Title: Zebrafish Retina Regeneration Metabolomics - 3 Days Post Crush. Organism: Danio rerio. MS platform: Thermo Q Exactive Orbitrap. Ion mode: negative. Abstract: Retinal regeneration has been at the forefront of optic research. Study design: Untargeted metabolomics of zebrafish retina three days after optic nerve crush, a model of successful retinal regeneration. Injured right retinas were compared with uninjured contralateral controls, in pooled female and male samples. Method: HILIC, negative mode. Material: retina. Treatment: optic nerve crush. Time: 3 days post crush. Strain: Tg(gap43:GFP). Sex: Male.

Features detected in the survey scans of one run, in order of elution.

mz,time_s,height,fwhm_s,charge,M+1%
733.183,433,7.7e4,5,-,-
658.233,433,7.4e4,7,-,-
182.988,434,2.3e5,80,-,-
161.056,435,4.5e5,8,-,-
273.121,435,8.3e4,6,-,-
397.989,436,5.1e5,8,1,13
202.083,436,2.5e5,7,-,-
250.031,436,2.4e5,18,-,-
341.994,436,1.6e5,13,-,-
322.009,436,1.3e5,6,-,-
237.871,436,8.6e4,43,-,-
475.967,436,7.9e4,5,-,-
365.033,436,7.6e4,9,-,-
171.029,436,6.7e4,40,-,-
131.045,437,1.2e6,13,1,4
107.044,437,8.0e5,10,-,-
160.061,437,2.5e5,14,-,-
253.010,437,1.5e5,9,-,-
104.034,437,1.4e5,18,-,-
238.870,437,1.0e5,19,-,-
233.979,437,8.4e4,8,-,-
255.881,437,6.9e4,6,-,-
145.061,438,8.4e5,18,-,-
233.924,438,5.8e5,8,1,11
154.947,438,3.9e5,9,-,-
281.011,438,2.1e5,8,-,-
369.023,438,1.8e5,9,-,-
289.897,438,1.6e5,13,-,-
317.978,438,1.3e5,12,-,-
124.007,438,9.6e4,10,-,-
392.906,438,7.9e4,8,-,-
292.017,438,7.8e4,6,-,-
288.900,438,7.8e4,12,-,-
316.979,438,7.4e4,18,-,-
210.932,439,1.2e6,8,-,-
136.107,439,1.1e6,15,-,-
292.892,439,9.6e5,7,-,-
286.913,439,9.0e5,6,-,-
232.979,439,8.0e5,10,-,-
350.861,439,7.1e5,6,1,27
